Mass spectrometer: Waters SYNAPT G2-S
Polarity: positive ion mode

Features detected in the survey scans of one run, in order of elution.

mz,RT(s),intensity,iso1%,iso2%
858.538,696,2.7e2,-,-
496.349,696,2.6e2,-,-
59.062,696,2.2e2,-,-
441.307,696,1.9e2,-,-
933.541,696,1.6e2,-,-
1032.371,696,1.5e2,-,-
583.337,697,4.3e2,-,-
357.245,697,3.9e2,-,-
200.205,697,3.4e2,-,-
889.595,697,3.2e2,-,-
381.257,697,3.1e2,-,-
529.672,697,2.8e2,-,-
523.365,697,2.0e2,-,-
258.284,697,5.4e2,-,-
342.276,697,4.8e2,-,-
475.163,697,4.4e2,-,-
369.251,697,3.5e2,-,-
149.027,697,3.0e2,-,-
927.558,697,3.0e2,-,-
150.115,697,2.3e2,-,-
365.112,697,2.2e2,-,-
410.029,697,2.1e2,-,-
627.499,697,1.9e2,-,-
1030.383,697,4.4e2,-,-
228.274,697,3.9e2,-,-
281.253,697,3.8e2,-,-
431.135,697,2.2e2,-,-
861.558,697,1.5e2,-,-
451.314,698,2.4e2,-,-
293.215,698,1.9e2,-,-
810.536,698,1.5e2,-,-
503.684,699,5.2e2,-,-
399.282,699,4.5e2,-,-
539.355,699,4.2e2,-,-
383.339,699,3.2e2,-,-
339.236,699,2.9e2,-,-
404.332,699,2.8e2,-,-
839.577,699,2.6e2,-,-
95.088,699,2.4e2,-,-
641.564,699,2.0e2,-,-
481.281,699,1.6e2,-,-
421.341,699,4.4e2,-,-
575.513,699,4.3e2,51,-
357.249,699,4.1e2,-,-
443.316,699,4.1e2,-,-
516.189,699,3.6e2,-,-
769.147,699,3.6e2,38,-
859.543,699,3.5e2,-,-
320.294,699,3.5e2,-,-
461.185,699,3.4e2,-,-
655.571,699,3.1e2,-,-
259.261,699,3.0e2,-,-
253.258,699,2.8e2,-,-
495.257,699,2.2e2,-,-
473.334,699,2.0e2,-,-
399.288,699,1.9e2,-,-
385.569,699,1.8e2,-,-
460.189,699,5.1e2,-,-
888.570,699,4.8e2,-,-
518.206,699,2.5e2,-,-
1064.347,699,2.5e2,-,-
319.230,700,3.6e2,-,-
1023.387,701,2.0e2,-,-
1006.385,702,4.3e2,-,-
103.078,702,3.4e2,-,-
177.116,702,1.6e2,-,-
860.552,703,2.7e2,-,-
789.554,703,2.3e2,-,-
337.281,703,1.9e2,-,-
559.388,703,3.5e2,-,-
519.190,703,3.4e2,-,-
359.249,703,2.8e2,-,-
540.458,703,2.1e2,-,-
247.247,705,2.1e2,-,-
907.542,705,1.7e2,-,-
559.381,705,3.7e2,-,-
437.323,705,3.4e2,-,-
124.090,705,3.4e2,-,-
339.299,705,3.3e2,-,-
512.200,705,3.3e2,-,-
502.683,705,2.5e2,-,-
575.514,706,4.4e2,-,-
415.160,706,3.0e2,-,-
461.186,706,2.7e2,-,-
787.502,706,2.6e2,-,-
372.357,706,2.3e2,-,-
124.967,706,2.0e2,-,-
524.382,706,2.0e2,-,-
826.578,706,1.9e2,-,-
401.275,706,5.1e2,-,-
1022.397,706,5.1e2,-,-
513.381,706,5.1e2,-,-
465.260,706,4.3e2,-,-
617.317,706,3.5e2,-,-
504.215,706,3.1e2,-,-
241.243,706,2.9e2,-,-
928.539,706,2.9e2,-,-
343.235,706,2.7e2,-,-
313.282,706,2.6e2,-,-
815.579,706,2.1e2,-,-
279.237,706,5.6e2,-,-
399.188,706,4.3e2,-,-
631.557,706,3.5e2,-,-
480.283,706,3.3e2,-,-
403.328,707,4.4e2,-,-
357.245,707,3.6e2,-,-
565.324,707,3.2e2,-,-
539.365,707,2.8e2,-,-
345.252,707,2.7e2,-,-
516.192,707,2.5e2,-,-
617.306,707,2.3e2,-,-
508.013,707,4.7e2,-,-
341.102,707,3.9e2,-,-
170.132,707,2.7e2,-,-
59.062,707,2.6e2,-,-
488.243,707,2.6e2,-,-
521.335,707,2.0e2,-,-
788.568,707,5.1e2,-,-
886.574,707,5.0e2,-,-
525.313,707,4.5e2,-,-
236.172,707,3.3e2,-,-
565.370,707,2.5e2,-,-
606.563,707,2.1e2,-,-
444.218,707,2.0e2,-,-
934.564,707,2.0e2,-,-
366.288,707,1.8e2,-,-
365.113,707,1.5e2,-,-
1030.366,707,4.8e2,-,-
136.065,707,3.5e2,-,-
320.299,707,3.4e2,-,-
399.278,707,3.0e2,-,-
297.306,707,2.6e2,-,-
408.376,708,5.1e2,-,-
465.400,708,4.2e2,-,-
584.483,708,3.7e2,-,-
89.062,708,3.6e2,-,-
327.243,708,3.6e2,-,-
685.528,708,2.5e2,-,-
257.253,708,2.5e2,-,-
647.304,708,2.5e2,-,-
422.354,708,2.3e2,-,-
1023.391,708,2.0e2,-,-
810.540,708,2.0e2,-,-
927.744,708,1.8e2,-,-
400.369,709,4.9e2,-,-
815.585,709,3.6e2,-,-
948.524,709,2.5e2,-,-
467.216,709,1.9e2,-,-
859.539,710,4.7e2,-,-
133.089,710,4.1e2,-,-
532.270,710,2.2e2,-,-
811.541,710,1.4e2,-,-
497.351,710,3.4e2,-,-
980.610,710,4.9e2,-,-
281.255,710,3.7e2,-,-
850.515,710,3.0e2,-,-
603.304,710,2.9e2,-,-
452.402,711,4.7e2,-,-
89.062,711,4.0e2,-,-
471.329,711,3.1e2,-,-
569.341,711,2.9e2,-,-
475.290,711,2.4e2,-,-
870.579,711,2.3e2,-,-
443.313,711,2.1e2,-,-
313.276,711,1.8e2,-,-
195.127,711,4.0e2,-,-
576.517,711,3.4e2,-,-
596.332,711,3.4e2,-,-
357.247,711,2.6e2,-,-
591.298,711,1.9e2,-,-
247.247,711,1.7e2,-,-
551.302,711,5.6e2,-,-
354.293,711,5.5e2,-,-
628.510,711,4.2e2,-,-
345.251,711,3.2e2,-,-
413.276,711,2.8e2,-,-
503.287,711,2.8e2,-,-
515.362,711,3.8e2,-,-
839.577,711,3.8e2,-,-
684.519,711,3.8e2,-,-
641.561,711,3.5e2,-,-
320.295,711,3.3e2,-,-
435.259,711,2.7e2,-,-
1034.413,711,2.3e2,-,-
1004.353,711,2.2e2,-,-
489.326,712,5.5e2,-,-
509.426,712,4.2e2,-,-
1024.638,712,3.7e2,86,-
688.169,712,3.2e2,-,-
913.585,712,2.9e2,-,-
457.331,712,2.7e2,-,-
815.573,712,4.1e2,-,-
399.187,712,2.8e2,-,-
342.276,712,2.5e2,-,-
934.552,712,2.3e2,-,-
551.295,712,3.5e2,-,-
771.621,712,3.2e2,-,-
393.321,712,3.2e2,-,-
739.535,712,3.0e2,-,-
301.291,713,5.1e2,-,-
